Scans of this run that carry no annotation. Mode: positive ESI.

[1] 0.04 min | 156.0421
# ProductMz	Rel. Int. [%]
63.039	1.9
72.938	32.9
74.097	15.8
74.939	2.0
90.948	13.1
96.969	2.1
108.958	3.0
113.964	47.5
114.967	2.4
115.964	7.2
130.063	13.3
131.975	29.1
133.975	4.7
156.042	100.0

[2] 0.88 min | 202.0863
# ProductMz	Rel. Int. [%]
156.081	11.4
184.076	100.0
185.081	7.7
202.086	54.6

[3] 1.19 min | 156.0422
# ProductMz	Rel. Int. [%]
72.938	43.4
74.097	14.0
74.938	5.4
90.948	18.4
91.948	5.8
92.949	5.0
110.072	12.3
113.964	50.7
115.964	5.9
119.017	4.1
124.029	5.4
128.050	10.5
130.063	11.3
131.974	34.1
133.975	5.3
146.060	36.2
149.970	4.9
156.042	100.0

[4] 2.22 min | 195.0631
# ProductMz	Rel. Int. [%]
56.965	4.1
58.066	27.1
107.050	6.2
135.044	100.0
136.048	9.5
195.063	13.7

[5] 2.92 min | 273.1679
# ProductMz	Rel. Int. [%]
91.055	4.9
121.102	5.0
165.000	13.1
193.236	3.8
214.086	7.6
255.211	11.9
273.167	100.0

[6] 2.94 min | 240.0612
# ProductMz	Rel. Int. [%]
91.055	37.5
93.070	13.6
217.045	15.0
222.051	8.1
240.061	100.0

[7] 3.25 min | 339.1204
# ProductMz	Rel. Int. [%]
70.066	7.3
72.086	6.1
75.027	67.9
77.047	6.1
150.177	8.0
218.928	8.6
339.119	100.0

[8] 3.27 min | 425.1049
# ProductMz	Rel. Int. [%]
86.097	9.5
190.952	6.0
236.061	20.4
254.070	100.0
272.081	16.5
333.354	5.8
343.133	24.9
355.242	5.6
361.144	84.1
362.147	7.9
379.154	46.7
380.157	13.2
394.013	6.1

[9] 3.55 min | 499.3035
# ProductMz	Rel. Int. [%]
110.072	16.5
139.936	6.1
156.077	16.5
316.043	7.2
499.310	100.0

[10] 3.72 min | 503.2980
# ProductMz	Rel. Int. [%]
50.951	2.8
115.076	3.5
119.086	3.0
399.658	4.0
457.320	3.9
503.296	100.0

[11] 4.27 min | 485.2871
# ProductMz	Rel. Int. [%]
56.936	3.5
73.030	4.1
187.213	4.4
303.235	5.1
309.977	4.7
352.265	5.4
467.277	22.0
481.835	5.7
485.285	100.0

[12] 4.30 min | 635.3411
# ProductMz	Rel. Int. [%]
91.903	5.1
95.937	3.8
140.068	36.6
148.073	21.0
202.084	39.0
204.063	12.1
206.079	19.3
327.168	18.5
331.163	100.0
332.167	5.9
408.302	4.3
417.287	4.6
486.153	4.7
560.026	4.8
626.820	4.8

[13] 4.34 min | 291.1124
# ProductMz	Rel. Int. [%]
289.097	100.0
291.113	75.2

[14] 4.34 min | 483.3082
# ProductMz	Rel. Int. [%]
62.060	5.5
150.830	5.4
165.987	6.0
173.788	6.3
199.783	6.2
213.165	6.1
216.905	6.6
299.981	5.9
483.315	100.0

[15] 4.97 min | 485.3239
# ProductMz	Rel. Int. [%]
68.954	4.6
114.948	4.5
192.943	5.1
485.323	100.0

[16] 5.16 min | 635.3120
# ProductMz	Rel. Int. [%]
140.068	4.1
180.102	8.5
206.050	2.2
224.060	19.9
242.069	8.6
254.071	7.3
331.134	13.5
343.137	4.0
349.144	100.0
350.148	8.8
361.146	5.2
367.154	40.0
368.156	4.7
372.157	3.7
385.144	7.9
456.218	9.9
510.227	19.2
511.231	3.0

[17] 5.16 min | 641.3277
# ProductMz	Rel. Int. [%]
212.066	34.8
213.070	2.1
224.066	100.0
225.068	2.8
315.168	17.5
337.150	68.6
338.153	5.8
349.149	9.5
641.332	3.1

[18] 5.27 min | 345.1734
# ProductMz	Rel. Int. [%]
53.932	11.8
56.966	31.3
81.071	19.0
95.086	13.1
121.102	14.8
135.118	16.3
161.131	15.0
165.092	14.8
189.128	27.3
195.861	13.8
199.084	14.5
217.766	12.8
248.993	13.4
313.110	12.9
345.172	100.0

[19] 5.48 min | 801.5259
# ProductMz	Rel. Int. [%]
87.037	2.1
363.794	2.1
411.251	100.0
412.254	36.3
413.266	81.0
413.322	4.4
414.270	11.6
602.037	2.6
641.371	2.4

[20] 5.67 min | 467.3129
# ProductMz	Rel. Int. [%]
104.107	18.4
104.900	4.1
125.000	4.9
184.074	21.2
252.887	3.5
271.155	4.2
467.313	100.0

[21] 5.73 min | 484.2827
# ProductMz	Rel. Int. [%]
223.871	4.1
347.360	3.9
484.285	100.0

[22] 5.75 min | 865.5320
# ProductMz	Rel. Int. [%]
80.948	100.0
323.202	2.3
407.671	2.2
437.263	15.8
473.240	34.1
474.246	4.4

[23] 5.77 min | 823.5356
# ProductMz	Rel. Int. [%]
117.880	6.4
144.912	6.8
147.092	6.3
203.875	7.5
413.235	43.7
431.246	55.4
440.904	7.4
447.242	22.5
448.245	35.6
449.257	100.0
450.261	14.4
467.266	20.0
468.286	10.2
630.016	7.5

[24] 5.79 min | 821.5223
# ProductMz	Rel. Int. [%]
50.009	6.1
56.921	6.0
399.342	7.6
429.233	36.7
447.242	100.0
448.244	15.1
465.254	12.1
503.933	8.0

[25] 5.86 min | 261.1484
# ProductMz	Rel. Int. [%]
99.045	33.3
101.060	20.4
119.086	14.8
133.102	19.5
135.081	10.9
147.080	33.7
159.081	18.1
161.096	11.6
163.075	12.8
173.097	14.4
183.117	16.6
197.132	11.1
199.112	24.2
201.127	15.8
215.143	43.7
225.128	16.0
243.138	100.0
261.151	56.3

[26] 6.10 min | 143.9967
# ProductMz	Rel. Int. [%]
56.966	12.5
60.958	3.4
62.930	4.3
70.013	2.8
79.019	52.9
84.960	100.0
88.024	50.2
97.008	6.3
102.971	26.6
109.970	3.2
116.002	4.4
120.024	3.2
120.965	3.2
120.981	11.6
121.966	34.8
122.019	47.6
125.136	2.9
134.013	4.0

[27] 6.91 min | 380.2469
# ProductMz	Rel. Int. [%]
55.053	4.9
64.958	4.6
175.111	6.5
192.819	6.0
273.035	6.0
321.209	47.1
339.221	100.0
351.881	6.2
357.232	73.4
375.242	8.6
376.241	7.1

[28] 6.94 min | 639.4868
# ProductMz	Rel. Int. [%]
313.769	5.8
321.209	40.6
339.220	100.0
351.422	7.4
357.232	66.7
375.241	6.4

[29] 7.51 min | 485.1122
# ProductMz	Rel. Int. [%]
258.992	3.8
274.026	3.8
274.741	4.0
289.127	3.7
377.080	4.0
411.901	3.9
485.113	100.0

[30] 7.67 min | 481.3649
# ProductMz	Rel. Int. [%]
91.904	3.3
175.110	2.6
191.104	12.6
225.892	2.7
313.247	3.9
329.245	11.3
330.724	3.2
481.366	100.0

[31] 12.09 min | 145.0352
# ProductMz	Rel. Int. [%]
56.966	2.2
62.930	7.0
84.960	33.7
97.008	7.5
102.971	8.4
103.956	3.6
120.981	4.3
121.966	38.4
122.020	100.0
134.013	2.1
145.035	5.5

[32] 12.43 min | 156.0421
# ProductMz	Rel. Int. [%]
72.938	78.8
73.938	5.1
74.097	15.0
74.938	3.2
90.948	27.5
91.949	2.4
108.959	5.6
113.964	100.0
114.966	6.6
115.965	10.4
121.919	2.1
130.063	10.4
131.974	57.8
132.959	3.4
132.978	4.9
133.974	3.2
149.986	2.1
156.042	95.9

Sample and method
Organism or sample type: Rattus norvegicus
Mass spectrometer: Q Exactive
Strain: Sprague Dawley
Material: feces
Time: time point 4
Treatment: control diet
Sleep: sleep deprivation
Extract: methanol-water methanol-water (1:1)
Latitude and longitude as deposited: 42.06 N, 87.67 W
Method: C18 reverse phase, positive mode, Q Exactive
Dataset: ONR Primary - Stool and Plasma
Keywords: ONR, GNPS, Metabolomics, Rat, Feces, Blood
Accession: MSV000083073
